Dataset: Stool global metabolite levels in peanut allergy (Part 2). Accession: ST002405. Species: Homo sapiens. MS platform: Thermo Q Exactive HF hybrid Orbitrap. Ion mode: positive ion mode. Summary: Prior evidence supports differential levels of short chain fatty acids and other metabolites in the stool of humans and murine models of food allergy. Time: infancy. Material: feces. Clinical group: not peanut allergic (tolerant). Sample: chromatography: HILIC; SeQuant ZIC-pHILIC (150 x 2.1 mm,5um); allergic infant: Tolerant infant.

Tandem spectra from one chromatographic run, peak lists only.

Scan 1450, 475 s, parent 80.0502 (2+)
53.039 : 1; 80.050 : 100

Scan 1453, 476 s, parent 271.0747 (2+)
96.045 : 29; 112.022 : 7; 140.017 : 100; 149.006 : 6; 166.032 : 8;
182.027 : 90; 208.043 : 38; 225.069 : 16; 254.048 : 14; 271.075 : 33

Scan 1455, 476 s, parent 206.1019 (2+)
60.045 : 14; 85.029 : 7; 88.076 : 17; 102.056 : 7; 106.087 : 18;
114.055 : 9; 146.081 : 9; 164.092 : 8; 188.092 : 44; 206.103 : 100

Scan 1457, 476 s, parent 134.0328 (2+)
56.050 : 12; 61.029 : 6; 74.061 : 100; 86.097 : 54; 87.100 : 4;
88.104 : 17; 116.071 : 5; 117.055 : 6; 134.033 : 15; 152.784 : 4

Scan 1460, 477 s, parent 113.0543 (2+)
68.033 : 1; 69.046 : 2; 70.049 : 5; 78.636 : 1; 85.816 : 1;
95.025 : 2; 95.044 : 3; 96.028 : 22; 107.875 : 1; 113.055 : 100

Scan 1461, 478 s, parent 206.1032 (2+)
56.050 : 10; 60.045 : 11; 88.076 : 16; 102.055 : 10; 106.087 : 19;
114.055 : 9; 129.055 : 8; 146.081 : 8; 188.092 : 51; 206.103 : 100

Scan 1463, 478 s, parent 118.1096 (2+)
58.066 : 100; 59.074 : 85

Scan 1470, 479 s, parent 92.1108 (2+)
60.058 : 7; 61.065 : 24; 74.087 : 89; 77.944 : 7; 85.705 : 6;
85.711 : 9; 85.745 : 7; 92.111 : 100; 94.071 : 6; 107.879 : 6

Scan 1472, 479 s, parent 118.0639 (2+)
58.066 : 100; 59.074 : 88

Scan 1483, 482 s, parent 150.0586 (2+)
56.050 : 71; 61.012 : 50; 74.024 : 6; 74.061 : 4; 87.027 : 8;
102.055 : 24; 104.053 : 100; 109.051 : 7; 119.036 : 3; 133.032 : 73

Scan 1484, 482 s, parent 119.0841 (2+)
58.066 : 73; 59.069 : 98; 59.074 : 60; 60.077 : 100

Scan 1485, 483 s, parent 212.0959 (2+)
58.066 : 5; 59.050 : 1; 72.082 : 5; 88.077 : 2; 90.092 : 3;
123.011 : 4; 168.069 : 1; 212.095 : 100

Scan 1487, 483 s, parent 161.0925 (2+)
72.081 : 3; 77.945 : 4; 78.709 : 3; 86.025 : 3; 90.056 : 100;
115.087 : 25; 116.071 : 9; 143.081 : 3; 152.786 : 3; 161.092 : 74

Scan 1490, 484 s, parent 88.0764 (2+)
68.050 : 1; 70.066 : 26; 88.076 : 100

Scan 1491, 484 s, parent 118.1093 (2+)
58.066 : 100; 59.074 : 91

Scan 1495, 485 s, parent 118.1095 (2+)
58.066 : 100; 59.074 : 84

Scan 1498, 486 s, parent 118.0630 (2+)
58.066 : 100; 59.074 : 84

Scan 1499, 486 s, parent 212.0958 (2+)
58.066 : 5; 59.050 : 1; 72.082 : 4; 88.076 : 1; 90.092 : 3;
123.011 : 3; 168.069 : 1; 212.095 : 100

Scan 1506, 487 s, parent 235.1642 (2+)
58.066 : 9; 59.074 : 5; 86.097 : 40; 118.087 : 100

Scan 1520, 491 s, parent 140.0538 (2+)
66.035 : 2; 67.038 : 3; 69.054 : 1; 74.097 : 3; 93.045 : 6;
94.049 : 25; 95.061 : 2; 96.064 : 12; 122.044 : 52; 140.054 : 100

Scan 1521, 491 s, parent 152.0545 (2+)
56.050 : 84; 63.007 : 56; 73.066 : 9; 74.061 : 6; 102.056 : 23;
104.053 : 8; 106.049 : 100; 134.060 : 8; 135.028 : 67; 152.055 : 22

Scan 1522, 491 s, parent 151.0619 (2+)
56.050 : 53; 57.054 : 59; 61.012 : 50; 62.015 : 25; 102.055 : 13;
103.059 : 25; 104.053 : 29; 105.057 : 96; 134.035 : 100; 151.062 : 33

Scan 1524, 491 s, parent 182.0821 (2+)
77.948 : 1; 78.678 : 1; 87.045 : 62; 96.045 : 89; 96.231 : 1;
112.039 : 2; 124.039 : 2; 140.016 : 2; 152.809 : 1; 182.081 : 100

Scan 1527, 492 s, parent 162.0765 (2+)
56.050 : 34; 74.024 : 15; 74.061 : 38; 84.045 : 11; 90.056 : 14;
102.055 : 100; 120.066 : 23; 126.055 : 18; 144.066 : 18; 162.077 : 14

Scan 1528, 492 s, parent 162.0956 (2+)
56.050 : 37; 74.025 : 17; 74.061 : 46; 90.056 : 12; 91.059 : 13;
102.055 : 100; 120.066 : 24; 126.055 : 17; 144.066 : 23; 162.096 : 16

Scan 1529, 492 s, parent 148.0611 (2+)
56.050 : 18; 58.066 : 19; 60.045 : 62; 74.007 : 7; 88.040 : 28;
102.055 : 26; 102.092 : 25; 106.050 : 100; 120.012 : 7; 130.050 : 13

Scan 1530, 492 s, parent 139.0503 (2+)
66.035 : 3; 68.050 : 2; 92.111 : 4; 93.045 : 30; 95.061 : 12;
97.040 : 2; 121.040 : 54; 139.050 : 100

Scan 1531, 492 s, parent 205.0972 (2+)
91.055 : 4; 115.055 : 5; 117.057 : 3; 118.066 : 25; 132.081 : 5;
143.073 : 6; 144.081 : 6; 146.060 : 25; 159.091 : 5; 188.071 : 100

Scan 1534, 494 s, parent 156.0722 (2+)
60.057 : 75; 63.018 : 46; 77.028 : 5; 78.068 : 4; 89.056 : 2;
91.040 : 6; 107.066 : 21; 109.064 : 100; 138.049 : 70; 156.072 : 24

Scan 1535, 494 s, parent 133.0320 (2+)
58.996 : 9; 61.012 : 62; 74.991 : 5; 85.011 : 7; 85.029 : 12;
86.097 : 9; 87.027 : 100; 87.100 : 38; 105.037 : 7; 133.032 : 73

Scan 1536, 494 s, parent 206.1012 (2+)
116.058 : 4; 118.066 : 7; 119.069 : 16; 144.076 : 6; 145.084 : 6;
146.060 : 5; 147.064 : 22; 160.096 : 4; 189.074 : 100; 206.101 : 6

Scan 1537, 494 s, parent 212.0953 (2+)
58.066 : 6; 59.050 : 1; 70.066 : 1; 72.082 : 5; 88.077 : 1;
90.092 : 3; 123.011 : 4; 168.069 : 1; 212.095 : 100

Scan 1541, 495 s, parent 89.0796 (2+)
71.069 : 26; 72.045 : 1; 72.082 : 52; 76.028 : 1; 79.371 : 1;
79.419 : 1; 82.935 : 1; 86.750 : 1; 89.080 : 100

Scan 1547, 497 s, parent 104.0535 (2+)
54.123 : 1; 56.050 : 41; 58.066 : 1; 61.012 : 100; 70.693 : 1;
75.982 : 1; 79.320 : 1; 82.882 : 1; 86.061 : 4; 86.690 : 1

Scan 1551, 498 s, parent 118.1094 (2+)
58.066 : 100; 59.074 : 90

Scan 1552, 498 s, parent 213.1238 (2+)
70.066 : 100; 116.071 : 22; 213.123 : 66

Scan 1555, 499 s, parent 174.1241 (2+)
71.061 : 12; 85.066 : 6; 87.045 : 10; 100.040 : 6; 104.071 : 6;
114.056 : 5; 128.053 : 12; 130.123 : 3; 143.083 : 3; 174.125 : 100

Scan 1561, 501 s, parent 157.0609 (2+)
56.050 : 1; 81.046 : 2; 82.053 : 23; 83.061 : 25; 111.056 : 100;
139.050 : 1; 157.061 : 74

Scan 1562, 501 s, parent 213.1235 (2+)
70.066 : 100; 116.071 : 18; 213.124 : 59

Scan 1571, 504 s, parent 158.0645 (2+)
60.057 : 8; 65.014 : 5; 82.053 : 9; 83.057 : 18; 83.061 : 9;
84.064 : 20; 111.055 : 20; 112.059 : 100; 140.045 : 6; 158.065 : 87

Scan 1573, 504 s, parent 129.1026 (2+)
56.050 : 5; 84.081 : 100; 101.108 : 2; 129.102 : 30

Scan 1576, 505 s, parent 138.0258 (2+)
53.039 : 6; 65.039 : 8; 67.055 : 5; 78.035 : 9; 92.050 : 59;
93.058 : 8; 94.066 : 100; 96.045 : 15; 110.060 : 38

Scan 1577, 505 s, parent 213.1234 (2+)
70.066 : 100; 116.071 : 19; 213.123 : 62

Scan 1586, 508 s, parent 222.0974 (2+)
84.045 : 16; 96.045 : 23; 97.029 : 6; 98.061 : 10; 126.055 : 42;
138.055 : 100; 144.066 : 36; 168.066 : 42; 186.076 : 46; 204.087 : 38

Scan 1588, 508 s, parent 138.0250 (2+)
65.040 : 9; 67.055 : 6; 78.035 : 10; 92.050 : 65; 93.058 : 8;
94.066 : 100; 96.045 : 18; 110.060 : 39

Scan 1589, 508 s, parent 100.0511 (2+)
56.050 : 2; 72.056 : 29; 74.964 : 1; 78.234 : 2; 78.259 : 2;
81.777 : 2; 83.086 : 4; 85.537 : 2; 89.563 : 2; 100.051 : 100

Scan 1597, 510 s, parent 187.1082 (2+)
70.066 : 100; 116.071 : 13; 139.059 : 2; 187.108 : 40

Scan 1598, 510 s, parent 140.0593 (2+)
92.050 : 3; 94.049 : 3; 94.066 : 9; 96.045 : 2; 96.065 : 2;
96.073 : 4; 110.060 : 4; 112.067 : 2; 122.044 : 6; 140.061 : 100

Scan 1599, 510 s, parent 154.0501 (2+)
78.091 : 1; 80.050 : 2; 96.045 : 5; 108.045 : 2; 109.053 : 12;
110.061 : 2; 126.078 : 1; 126.091 : 2; 136.040 : 3; 154.050 : 100

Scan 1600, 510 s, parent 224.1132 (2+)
60.045 : 27; 110.061 : 10; 111.045 : 15; 129.055 : 11; 146.082 : 12;
164.092 : 13; 182.102 : 14; 188.092 : 22; 206.102 : 100; 224.113 : 48

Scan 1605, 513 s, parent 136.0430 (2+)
73.029 : 28; 74.991 : 11; 77.006 : 15; 86.000 : 4; 90.038 : 11;
96.220 : 4; 107.869 : 4; 119.016 : 100; 136.040 : 4; 154.050 : 53

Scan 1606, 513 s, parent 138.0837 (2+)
53.040 : 5; 65.039 : 9; 67.055 : 7; 78.035 : 7; 92.050 : 60;
93.058 : 11; 94.066 : 100; 96.045 : 18; 110.060 : 39

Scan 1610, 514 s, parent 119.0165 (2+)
55.019 : 12; 58.066 : 10; 59.069 : 13; 59.074 : 7; 60.077 : 9;
73.029 : 100; 74.991 : 50; 75.027 : 12; 77.006 : 95; 119.016 : 67

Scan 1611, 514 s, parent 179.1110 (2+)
56.050 : 59; 57.054 : 38; 74.024 : 15; 74.061 : 15; 75.064 : 14;
102.055 : 44; 103.059 : 53; 132.102 : 18; 133.106 : 100; 179.111 : 80

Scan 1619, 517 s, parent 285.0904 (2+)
56.050 : 100; 109.053 : 10; 110.060 : 13; 154.032 : 7; 184.043 : 6;
222.059 : 5; 239.085 : 38; 243.080 : 5; 244.079 : 18; 285.090 : 73

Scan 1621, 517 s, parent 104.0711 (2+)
54.124 : 2; 58.066 : 100; 61.012 : 7; 77.939 : 2; 78.020 : 2;
85.274 : 2; 86.061 : 8; 96.219 : 2; 104.071 : 31; 114.429 : 2

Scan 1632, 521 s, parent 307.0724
85.998 : 1; 246.056 : 1; 262.051 : 26; 290.045 : 3; 307.072 : 100

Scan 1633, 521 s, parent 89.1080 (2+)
72.046 : 2; 72.082 : 100; 78.744 : 1; 82.282 : 1; 82.313 : 1;
86.097 : 1

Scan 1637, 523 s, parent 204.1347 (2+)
71.050 : 10; 84.045 : 15; 96.045 : 21; 126.055 : 39; 138.055 : 100;
144.066 : 38; 158.129 : 10; 168.066 : 25; 186.076 : 17; 204.135 : 88

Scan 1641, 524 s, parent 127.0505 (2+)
54.035 : 1; 81.045 : 100; 99.056 : 2; 127.050 : 29

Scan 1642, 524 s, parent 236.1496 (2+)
57.034 : 4; 58.066 : 11; 59.074 : 3; 60.082 : 1; 85.492 : 1;
86.097 : 11; 87.100 : 5; 89.569 : 1; 218.102 : 2; 236.149 : 100

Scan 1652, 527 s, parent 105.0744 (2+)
58.066 : 37; 59.069 : 100; 105.074 : 30

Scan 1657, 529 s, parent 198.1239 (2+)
60.082 : 27; 68.050 : 15; 74.097 : 4; 75.378 : 1; 78.687 : 1;
78.692 : 1; 86.006 : 1; 95.061 : 100; 154.134 : 86; 198.124 : 43

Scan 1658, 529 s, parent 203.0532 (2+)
60.045 : 9; 70.066 : 13; 72.082 : 6; 74.061 : 10; 84.081 : 15;
114.092 : 17; 116.071 : 33; 132.066 : 7; 143.118 : 21; 203.053 : 100

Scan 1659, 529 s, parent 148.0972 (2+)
58.066 : 36; 74.024 : 100; 78.010 : 10; 78.017 : 10; 81.521 : 10;
84.082 : 14; 85.265 : 10; 102.092 : 66; 130.087 : 10; 148.097 : 67

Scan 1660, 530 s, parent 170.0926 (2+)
56.050 : 4; 68.050 : 2; 81.045 : 3; 83.061 : 17; 96.069 : 9;
97.077 : 5; 109.076 : 15; 124.087 : 100; 125.071 : 2; 170.093 : 59

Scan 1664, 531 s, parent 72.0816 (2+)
55.055 : 14; 57.058 : 2; 64.449 : 1; 72.082 : 100; 75.882 : 1;
75.914 : 1; 79.121 : 1; 79.216 : 1; 79.225 : 1; 79.326 : 1

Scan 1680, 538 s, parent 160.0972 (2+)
70.066 : 18; 72.082 : 6; 73.085 : 6; 88.076 : 6; 96.081 : 3;
100.076 : 3; 114.092 : 20; 119.090 : 2; 142.086 : 6; 160.097 : 100

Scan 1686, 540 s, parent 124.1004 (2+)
56.050 : 4; 59.069 : 19; 61.065 : 2; 77.092 : 100; 83.061 : 18;
96.069 : 3; 97.077 : 2

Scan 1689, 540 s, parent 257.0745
78.031 : 1; 110.072 : 1; 156.077 : 2; 167.043 : 1; 239.114 : 1;
257.074 : 100

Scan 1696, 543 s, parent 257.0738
107.882 : 1; 110.072 : 1; 132.073 : 1; 156.077 : 2; 167.043 : 1;
197.054 : 1; 239.114 : 1; 257.074 : 100

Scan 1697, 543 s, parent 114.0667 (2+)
69.071 : 11; 79.055 : 10; 81.685 : 3; 85.407 : 4; 86.072 : 4;
86.366 : 3; 96.081 : 8; 98.361 : 3; 107.881 : 3; 114.067 : 100

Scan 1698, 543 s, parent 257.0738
58.933 : 1; 77.925 : 1; 78.044 : 1; 78.092 : 1; 110.072 : 2;
156.077 : 2; 167.044 : 1; 239.114 : 1; 257.074 : 100

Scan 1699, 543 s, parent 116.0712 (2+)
70.066 : 100; 78.714 : 1; 116.071 : 29

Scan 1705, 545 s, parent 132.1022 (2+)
69.071 : 7; 77.940 : 2; 78.921 : 2; 84.081 : 9; 86.097 : 100;
86.297 : 2; 99.398 : 2; 107.876 : 2; 132.103 : 6; 138.557 : 2

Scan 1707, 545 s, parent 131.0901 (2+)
78.123 : 2; 78.238 : 1; 84.081 : 22; 85.085 : 100; 85.387 : 2;
85.421 : 1; 98.334 : 1; 103.315 : 1; 114.092 : 1; 131.090 : 46

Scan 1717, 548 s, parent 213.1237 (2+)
70.066 : 100; 116.071 : 18; 213.123 : 62

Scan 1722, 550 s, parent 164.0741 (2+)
61.012 : 21; 69.034 : 1; 73.012 : 4; 87.045 : 12; 101.006 : 3;
119.016 : 20; 147.048 : 100; 164.074 : 2

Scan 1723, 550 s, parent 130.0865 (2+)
56.050 : 4; 84.082 : 100; 130.086 : 46

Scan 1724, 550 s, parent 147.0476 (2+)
61.012 : 100; 69.035 : 6; 73.012 : 14; 85.613 : 2; 87.045 : 44;
101.006 : 15; 101.080 : 2; 119.016 : 43; 123.964 : 4; 147.047 : 26

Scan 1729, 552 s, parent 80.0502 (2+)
53.039 : 2; 80.050 : 100

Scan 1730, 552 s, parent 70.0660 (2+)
68.050 : 2; 70.066 : 100

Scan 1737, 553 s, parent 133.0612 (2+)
72.045 : 12; 72.082 : 12; 73.041 : 16; 78.981 : 10; 86.354 : 12;
87.101 : 12; 90.056 : 97; 90.520 : 10; 96.213 : 10; 115.051 : 100

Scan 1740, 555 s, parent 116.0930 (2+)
70.066 : 100

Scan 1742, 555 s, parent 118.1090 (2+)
55.055 : 16; 57.058 : 1; 70.066 : 2; 72.082 : 100

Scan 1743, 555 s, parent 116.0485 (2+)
70.066 : 100

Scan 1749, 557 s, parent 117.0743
70.066 : 26; 71.069 : 100; 117.075 : 33

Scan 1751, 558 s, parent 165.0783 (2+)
61.012 : 15; 62.015 : 6; 77.092 : 6; 87.045 : 5; 88.048 : 8;
119.017 : 8; 120.020 : 13; 123.045 : 2; 147.047 : 8; 148.051 : 100

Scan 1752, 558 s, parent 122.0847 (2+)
75.076 : 100; 122.085 : 33

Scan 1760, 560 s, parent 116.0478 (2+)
70.066 : 100

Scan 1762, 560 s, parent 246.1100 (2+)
73.029 : 11; 78.129 : 2; 78.163 : 1; 81.638 : 1; 85.388 : 1;
86.366 : 1; 114.067 : 100; 246.109 : 58

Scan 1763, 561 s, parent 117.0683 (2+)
70.066 : 28; 71.069 : 100

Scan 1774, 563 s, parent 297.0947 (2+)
70.066 : 6; 73.011 : 39; 85.011 : 9; 102.038 : 16; 106.999 : 79;
131.016 : 6; 148.043 : 43; 150.058 : 13; 180.015 : 98; 297.094 : 100

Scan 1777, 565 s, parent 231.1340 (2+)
70.066 : 37; 116.071 : 100

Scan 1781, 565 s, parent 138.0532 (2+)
78.762 : 6; 78.786 : 6; 78.791 : 5; 82.331 : 7; 86.110 : 6;
86.358 : 6; 94.066 : 9; 110.061 : 5; 131.159 : 6; 138.055 : 100

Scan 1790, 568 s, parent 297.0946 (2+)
70.066 : 6; 73.011 : 33; 85.011 : 7; 102.038 : 15; 106.999 : 74;
131.016 : 5; 148.043 : 42; 150.058 : 11; 180.015 : 100; 297.094 : 96

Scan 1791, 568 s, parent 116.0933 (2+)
70.066 : 100

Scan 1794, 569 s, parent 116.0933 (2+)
70.066 : 100

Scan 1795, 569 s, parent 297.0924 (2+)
70.066 : 7; 73.011 : 39; 85.011 : 9; 102.038 : 16; 106.999 : 75;
131.017 : 5; 148.043 : 42; 150.058 : 12; 180.015 : 100; 297.094 : 96

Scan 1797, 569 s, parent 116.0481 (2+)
70.066 : 100
